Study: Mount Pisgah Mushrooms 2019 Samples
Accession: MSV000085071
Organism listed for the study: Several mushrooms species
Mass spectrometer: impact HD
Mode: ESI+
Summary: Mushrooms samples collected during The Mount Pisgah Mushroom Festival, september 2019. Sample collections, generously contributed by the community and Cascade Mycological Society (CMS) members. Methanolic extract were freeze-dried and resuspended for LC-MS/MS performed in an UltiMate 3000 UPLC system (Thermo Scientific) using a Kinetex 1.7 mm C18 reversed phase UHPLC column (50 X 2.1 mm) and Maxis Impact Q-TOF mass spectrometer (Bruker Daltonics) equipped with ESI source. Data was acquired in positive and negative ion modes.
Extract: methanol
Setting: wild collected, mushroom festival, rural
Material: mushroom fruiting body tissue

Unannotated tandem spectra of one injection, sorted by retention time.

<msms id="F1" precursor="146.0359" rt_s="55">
<Mz>91.0243 118.0379 117.0309 144.0561 143.0479 115.0269 116.0292 90.0160 89.0085 119.0407 92.0280 142.0412 127.0272 128.0255 146.0364 129.0265</Mz>
<intensity>100 70 65 42 34 23 10 10 7 6 5 5 5 4 3 3</intensity>
</msms>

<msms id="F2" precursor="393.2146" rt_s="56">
<Mz>230.1216 309.1687 216.1049 150.0680 188.0501 307.1535 355.1765 212.1095 198.0933 164.0851 357.1909 310.1718 339.1804 182.0968 146.0362 180.0812 263.1613 231.1243 248.1333 210.0939 86.0657 116.0435 231.1521 217.1069 189.0543 168.0802 184.0758 194.0969 196.1143 242.0853 229.1367 205.0780 308.1540 128.0806 375.2021 196.0754</Mz>
<intensity>100 75 44 40 33 26 23 21 20 19 16 12 11 11 11 10 10 9 9 8 8 8 6 6 6 6 5 5 5 5 5 5 5 4 4 4</intensity>
</msms>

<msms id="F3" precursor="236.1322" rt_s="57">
<Mz>236.1323 132.0553 105.0417 120.0540 192.0820 130.0389 117.0298 137.0349 103.0260 216.1414 178.0504 151.0988 131.0450 133.0562 115.0248 91.0259 144.0775 152.0498 119.0476 161.0238 160.0720 162.0916 121.0559 58.0321 77.0068 135.0545 153.0191 189.1190 109.0374 79.0219 146.0114 75.0113 84.9971 166.0673 179.0495 158.0957</Mz>
<intensity>100 25 18 7 6 4 4 3 3 3 3 2 2 2 2 2 1 1 1 1 1 1 1 1 1 1 1 1 1 1 1 1 1 1 1 1</intensity>
</msms>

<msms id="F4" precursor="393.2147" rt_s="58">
<Mz>230.1218 309.1680 216.1046 150.0678 307.1530 188.0502 355.1759 164.0851 212.1102 198.0933 357.1912 231.1251 310.1719 116.0443 263.1604 194.0980 182.0953 146.0362 339.1793 242.0865 180.0810 210.0941 375.2015 217.1072 128.0817 373.1886 248.1339 258.1171 86.0652 308.1583 231.1508 168.0820 213.1147 205.0781 151.0707 358.1935</Mz>
<intensity>100 55 38 33 28 26 21 20 19 14 12 11 10 10 9 8 8 8 7 6 6 6 5 5 4 4 4 4 4 4 4 4 3 3 3 3</intensity>
</msms>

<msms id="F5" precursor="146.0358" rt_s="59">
<Mz>91.0242 117.0304 118.0374 144.0559 143.0478 115.0272 116.0315 92.0268 90.0157 84.0507 127.0272 119.0415 142.0400 146.0366 89.0079 129.0275 128.0237 65.0047 102.0162 86.0663</Mz>
<intensity>100 75 73 39 39 25 8 8 6 6 6 4 4 4 4 3 3 3 2 2</intensity>
</msms>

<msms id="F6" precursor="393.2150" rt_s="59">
<Mz>230.1212 309.1683 216.1046 307.1529 150.0673 355.1756 212.1107 188.0507 164.0838 198.0930 231.1247 357.1933 263.1598 116.0437 310.1725 182.0968 146.0363 339.1805 194.0976 242.0858 180.0816 231.1498 86.0661 210.0943 373.1870 229.1377 217.1067 248.1340 151.0718 184.0750 375.2045 98.0671 205.0779 196.0775 356.1775 128.0826</Mz>
<intensity>100 48 33 29 25 24 20 20 17 13 11 10 9 8 8 8 7 7 6 6 6 6 5 5 5 5 5 4 4 4 4 4 3 3 3 3</intensity>
</msms>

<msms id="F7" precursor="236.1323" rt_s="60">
<Mz>137.0348 236.1326 109.0373 133.0392 105.0413 132.0557 179.0482 161.0366 103.0262 94.0120 192.0817 120.0548 117.0301 135.0557 77.0067 87.0144 178.0500 138.0391 144.0780 130.0392 79.0229 91.0252 118.0133 75.0118 84.0507 131.0444 134.0445 106.0438</Mz>
<intensity>100 92 38 33 30 21 10 9 8 7 5 4 4 4 4 3 3 3 3 3 3 2 2 2 2 2 2 2</intensity>
</msms>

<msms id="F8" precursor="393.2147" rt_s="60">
<Mz>230.1213 309.1680 307.1523 216.1044 355.1757 150.0677 212.1104 164.0840 188.0496 198.0924 116.0435 231.1245 357.1915 194.0971 339.1803 310.1717 248.1330 210.0940 180.0801 373.1872 182.0971 242.0858 146.0358 184.0755 86.0656 308.1568 151.0698 263.1605 229.1372 96.0154 213.1157 231.1536 356.1766 98.0665 128.0817 84.0514</Mz>
<intensity>100 40 27 27 25 21 19 17 14 11 10 9 8 7 6 6 6 6 6 6 6 6 5 5 5 4 4 4 4 4 3 3 3 3 3 3</intensity>
</msms>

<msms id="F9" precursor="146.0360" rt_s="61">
<Mz>91.0244 118.0376 117.0310 143.0478 144.0557 115.0272 116.0294 90.0150 84.0141 146.0388 92.0277 89.0082 84.0511 65.0056 119.0349 142.0404 129.0300 128.0226 103.0262 86.0657</Mz>
<intensity>100 72 64 46 41 26 13 7 7 7 6 6 5 5 3 3 3 3 3 3</intensity>
</msms>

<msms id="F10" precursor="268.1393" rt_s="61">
<Mz>139.0505 163.0530 167.0483 105.0420 136.0367 120.0535 103.0252 124.0265 209.0618 148.0280 165.0661 164.0544 140.0553 168.0533 166.0637 190.0384 191.0493 137.0412 236.0489 150.0429 204.0837 133.0397 146.0363 110.0434 131.0247 79.0226 74.0275 149.0354 137.0200 108.0275 121.0376 98.0317 84.0148 84.0503 125.0285 126.0295</Mz>
<intensity>100 80 79 75 63 30 17 11 9 9 7 7 7 6 6 5 5 5 5 5 4 4 4 4 4 4 4 3 3 3 3 3 3 3 2 2</intensity>
</msms>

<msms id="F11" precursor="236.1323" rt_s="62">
<Mz>137.0349 236.1317 109.0369 105.0417 133.0394 161.0376 132.0558 179.0499 103.0261 94.0112 135.0555 178.0517 138.0371 130.0388 79.0221 105.0157 107.0214 121.0379 118.0148 131.0441 120.0549 152.0449 110.0410 87.0143 192.0822</Mz>
<intensity>100 70 40 31 30 12 11 9 9 4 4 4 3 3 3 3 3 3 3 3 3 2 2 2 2</intensity>
</msms>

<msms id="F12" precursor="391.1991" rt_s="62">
<Mz>230.1213 307.1523 309.1693 355.1763 212.1091 216.1046 164.0846 150.0672 231.1233 373.1872 116.0433 198.0928 357.1912 229.1371 308.1562 242.0860 248.1324 210.0944 86.0655 339.1801 356.1814 194.0975 263.1609 188.0502 180.0807 128.0810 310.1724 170.0972 337.1678 184.0758 170.0399 182.0960 213.1150 129.0774 231.1524 96.9995</Mz>
<intensity>100 33 33 26 19 16 15 13 10 8 8 8 7 6 6 6 6 6 5 5 5 5 4 4 4 4 4 4 4 3 3 3 3 3 3 2</intensity>
</msms>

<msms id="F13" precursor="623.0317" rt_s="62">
<Mz>623.0320 540.0033 477.9860 558.0160 393.9628 475.9881 455.9809 413.9677 415.9655 331.9436 541.0081 457.9793 351.9489 333.9413 395.9615 559.0206</Mz>
<intensity>100 87 35 26 18 17 15 13 12 11 9 6 5 5 5 5</intensity>
</msms>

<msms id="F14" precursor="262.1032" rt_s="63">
<Mz>159.0688 144.0566 132.0553 170.0382 130.0387 142.0405 203.0623 84.0136 86.0668 160.0695 117.0312 118.0370 145.0592 245.0752 105.0430 133.0584 143.0462 157.0533 146.0360 115.0274 70.0321 198.0948 188.0484 84.0501 102.0262 171.0414 158.0616 218.0614 110.0432 129.0768 167.0600 73.9919 160.0119 217.0763 109.0015 150.0331</Mz>
<intensity>100 92 69 48 31 21 16 15 14 10 10 10 9 9 8 7 7 6 6 6 5 5 5 5 5 5 4 4 4 3 3 3 3 3 3 2</intensity>
</msms>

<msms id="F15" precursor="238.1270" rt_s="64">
<Mz>137.0347 133.0393 236.1324 109.0370 105.0413 179.0489 161.0364 138.0381 94.0122 132.0558 103.0248 135.0545 120.0537</Mz>
<intensity>100 34 32 29 17 14 7 6 4 4 3 3 3</intensity>
</msms>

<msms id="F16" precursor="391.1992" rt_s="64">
<Mz>230.1217 307.1523 355.1764 309.1686 216.1044 164.0841 212.1099 231.1243 116.0433 150.0674 308.1572 229.1372 373.1883 198.0943 357.1888 184.0753 242.0848 194.0975 356.1789 128.0812 210.0942 248.1309 339.1816 213.1185 337.1663 310.1719 214.1242 144.0553 170.0952 72.0483 86.0666 194.0627 84.0504 129.0768 168.0801 182.0965</Mz>
<intensity>100 29 27 24 18 17 16 14 11 10 8 6 6 6 6 5 5 5 5 5 4 4 3 3 3 3 3 3 3 3 3 2 2 2 2 2</intensity>
</msms>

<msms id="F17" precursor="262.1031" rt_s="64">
<Mz>159.0688 144.0565 132.0561 170.0380 142.0404 130.0382 203.0612 145.0585 245.0760 86.0662 84.0144 160.0705 105.0413 117.0319 171.0426 143.0479 133.0576 118.0373 115.0258 146.0368 157.0533 198.0948 131.0430 218.0638 199.0670 85.0120 84.0489 110.0403 120.0544 246.1507 158.0618 70.0331 244.1057</Mz>
<intensity>100 84 65 48 21 21 11 10 10 10 8 7 7 7 6 6 6 5 5 5 5 4 3 3 3 3 3 3 2 2 2 2 2</intensity>
</msms>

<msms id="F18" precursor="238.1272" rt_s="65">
<Mz>137.0348 133.0395 109.0370 236.1322 179.0493 105.0414 161.0374 138.0381 94.0118 135.0548 134.0437 103.0255 110.0412</Mz>
<intensity>100 34 30 27 14 12 9 8 6 3 3 3 2</intensity>
</msms>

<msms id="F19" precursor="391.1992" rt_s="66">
<Mz>230.1216 307.1524 355.1763 309.1684 212.1093 164.0840 231.1245 116.0430 150.0677 216.1056 144.0572 229.1368 308.1572 356.1792 373.1873 248.1328 242.0850 86.0653 194.0975 213.1160 198.0919 337.1636 357.1912 339.1784 168.0809 210.0949 180.0816 170.0948 128.0824 184.0762 132.0761 96.0155 182.0971 214.1255 102.0263 231.1517</Mz>
<intensity>100 33 26 21 18 17 13 11 10 9 9 8 6 6 6 6 6 5 5 5 4 4 4 4 4 3 3 3 3 3 2 2 2 2 2 2</intensity>
</msms>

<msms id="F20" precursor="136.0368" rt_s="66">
<Mz>119.0086 136.0370 94.0117 91.9953 120.0126 91.0243 109.0224 66.9967 105.0171</Mz>
<intensity>100 44 14 14 3 3 3 2 2</intensity>
</msms>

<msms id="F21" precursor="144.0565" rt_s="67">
<Mz>144.0560 115.0269 117.0316 91.0242 142.0405 127.0281 116.0319 128.0260 89.0082 129.0298 103.0249 118.0382 90.0159 77.0075 105.0160 95.0198 92.0285 134.0353 126.0212</Mz>
<intensity>100 70 51 26 15 14 12 9 6 5 5 5 4 4 3 2 2 2 1</intensity>
</msms>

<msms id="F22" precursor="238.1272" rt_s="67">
<Mz>137.0347 133.0397 109.0372 236.1324 179.0491 105.0415 138.0387 161.0376 94.0114 135.0556 103.0249 110.0406</Mz>
<intensity>100 35 33 26 13 9 8 8 5 5 3 2</intensity>
</msms>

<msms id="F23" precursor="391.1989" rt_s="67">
<Mz>230.1213 307.1525 355.1757 144.0567 309.1677 212.1097 116.0434 231.1249 164.0835 216.1054 229.1382 150.0680 308.1542 373.1867 194.0976 248.1325 213.1142 242.0889 198.0947 86.0658 357.1902 356.1790 184.0746 337.1662 98.0670 231.1537 339.1815 182.0965 210.0926 214.1245 102.0261 128.0813 263.1592 194.0617 310.1727 138.0296</Mz>
<intensity>100 34 24 19 18 17 16 16 13 11 9 9 8 8 6 6 6 6 5 5 5 5 4 4 4 4 3 3 3 3 3 3 3 3 3 2</intensity>
</msms>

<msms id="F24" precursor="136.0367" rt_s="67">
<Mz>119.0080 136.0372 91.9947 91.0246 94.0081 120.0113 79.0214 96.0388 109.0242</Mz>
<intensity>100 70 30 11 10 8 6 6 5</intensity>
</msms>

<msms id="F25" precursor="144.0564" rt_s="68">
<Mz>144.0560 115.0267 117.0325 91.0246 142.0408 127.0276 128.0249 116.0325 118.0377 90.0160 129.0296 103.0258 89.0080 105.0168 77.0065 126.0200 95.0200 102.0177 92.0278 104.0201</Mz>
<intensity>100 65 47 26 16 14 12 12 6 6 4 4 4 3 3 3 3 2 2 1</intensity>
</msms>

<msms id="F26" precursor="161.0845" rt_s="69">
<Mz>144.0562 143.0486 117.0417 115.0270 155.0371 145.0596 91.0243 127.0277 142.0408 145.0414 128.0257 116.0311 118.0412</Mz>
<intensity>100 40 21 18 12 9 7 6 4 4 3 3 2</intensity>
</msms>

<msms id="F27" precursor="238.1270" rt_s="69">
<Mz>137.0348 236.1320 133.0393 109.0368 179.0486 105.0414 161.0371 138.0380 94.0113 135.0548 110.0411 134.0431</Mz>
<intensity>100 37 29 28 15 11 10 6 6 4 3 2</intensity>
</msms>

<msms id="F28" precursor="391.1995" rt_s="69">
<Mz>230.1214 144.0559 355.1756 307.1530 309.1689 212.1083 231.1249 164.0842 216.1047 116.0437 229.1373 150.0669 373.1877 242.0859 198.0930 194.0984 248.1331 337.1650 308.1565 86.0667 357.1913 356.1805 213.1132 182.0974 194.0615 184.0751 339.1821 128.0822 258.1189 96.0148 210.0947 170.0957 180.0815 138.0300 161.0858 72.0485</Mz>
<intensity>100 32 31 31 18 17 15 15 14 13 10 9 9 7 7 7 6 6 5 5 5 5 4 4 4 4 4 4 3 3 3 3 3 2 2 2</intensity>
</msms>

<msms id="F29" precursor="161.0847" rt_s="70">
<Mz>144.0563 143.0485 117.0417 115.0271 155.0372 145.0595 127.0283 91.0240 128.0259 116.0315 145.0411 142.0403 118.0412</Mz>
<intensity>100 42 23 18 13 9 6 5 4 3 3 3 2</intensity>
</msms>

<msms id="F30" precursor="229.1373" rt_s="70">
<Mz>116.0436 86.0662 72.0484 70.0321 105.0423 170.9983 196.0893 117.0479 132.0777 87.0692 69.0356 146.0344 156.0569 110.0435 156.9810 84.0486 142.9848</Mz>
<intensity>100 58 37 26 12 6 6 6 4 4 3 3 3 2 2 2 2</intensity>
</msms>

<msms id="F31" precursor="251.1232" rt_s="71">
<Mz>188.0862 120.0540 103.0255 234.0952 170.0738 146.0358 131.0235 107.0211 189.0897 128.0239 121.0578 149.0355 166.0633 86.0301 79.0231 121.0373 235.1001 104.0288</Mz>
<intensity>100 67 30 25 17 17 15 12 10 9 6 4 4 4 3 3 3 2</intensity>
</msms>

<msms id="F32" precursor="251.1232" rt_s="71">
<Mz>188.0865 120.0539 103.0257 234.0952 146.0361 170.0747 131.0236 107.0211 189.0898 128.0236 86.0296 166.0634 121.0567 149.0359 79.0225 235.0982 121.0388 104.0294</Mz>
<intensity>100 67 30 22 18 17 15 14 10 8 5 4 4 3 3 2 2 2</intensity>
</msms>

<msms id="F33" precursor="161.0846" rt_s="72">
<Mz>144.0562 143.0484 117.0415 115.0268 155.0368 145.0595 91.0242 127.0279 128.0249 145.0424 142.0407 116.0307 118.0406</Mz>
<intensity>100 43 22 18 13 9 6 5 4 3 3 3 2</intensity>
</msms>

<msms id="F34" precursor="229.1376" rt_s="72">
<Mz>116.0439 86.0660 70.0328 72.0486 105.0425 170.9997 117.0455 196.0867 141.0787 132.0767 87.0696 130.0357 146.0388 98.0312 84.0141 164.0873 151.0281 113.0798</Mz>
<intensity>100 53 46 40 8 7 6 5 4 4 4 3 3 3 2 2 2 2</intensity>
</msms>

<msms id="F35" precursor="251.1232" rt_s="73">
<Mz>188.0865 120.0542 103.0257 234.0955 170.0744 146.0359 131.0233 107.0211 189.0899 128.0238 86.0299 121.0575 79.0226 166.0640 149.0358 121.0382 235.0986 104.0293 69.0010</Mz>
<intensity>100 73 34 21 20 19 18 16 11 11 6 5 5 4 4 3 3 2 2</intensity>
</msms>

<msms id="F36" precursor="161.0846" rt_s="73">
<Mz>144.0563 143.0487 117.0417 115.0270 155.0371 145.0598 91.0244 127.0284 128.0253 116.0319 145.0419 142.0408 118.0409 103.0257</Mz>
<intensity>100 42 23 18 14 9 6 5 4 3 3 3 2 2</intensity>
</msms>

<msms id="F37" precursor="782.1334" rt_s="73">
<Mz>144.0565 161.0845 622.0286 145.0598 623.0342 162.0865</Mz>
<intensity>100 19 19 12 3 2</intensity>
</msms>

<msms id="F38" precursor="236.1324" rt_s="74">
<Mz>236.1322 188.0862 103.0259 146.0363 128.0237 170.0735 137.0348 152.0474 107.0206 109.0377 189.0906 105.0412 131.0269 87.0130 133.0398 97.9942 109.9953 124.0494 84.9978 79.0234 120.0499 151.0995 138.0382 147.0407 120.0309 86.0291 171.0793 104.0289 218.0234 161.0375 105.0238 142.0568 162.0911 72.0476 168.0596 106.0421</Mz>
<intensity>100 43 38 17 17 16 11 11 10 7 7 6 5 5 4 4 4 4 3 3 3 3 2 2 2 2 2 2 2 2 2 2 2 2 2 2</intensity>
</msms>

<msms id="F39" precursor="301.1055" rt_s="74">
<Mz>301.1059 255.0973 299.0908 136.0367 256.0996 144.0567 178.0281 257.1087 110.0451 229.1383 273.1114 213.0497 70.0321 137.0396 129.0758 207.0100 141.0777 238.0492 215.0668 283.0939 271.0903 227.0626 254.0853 130.0408 260.0664 253.0835 259.0544 145.0598 174.0329 105.0414 130.0747 214.0567 170.0366 84.0508 84.0131 179.0152</Mz>
<intensity>100 15 3 3 2 2 2 2 1 1 1 1 1 1 1 1 1 1 1 1 1 1 1 1 1 1 1 1 1 1 1 1 1 1 1 1</intensity>
</msms>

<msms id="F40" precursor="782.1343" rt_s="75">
<Mz>144.0565 161.0847 622.0278 145.0602 162.0873 623.0317</Mz>
<intensity>100 17 15 13 3 3</intensity>
</msms>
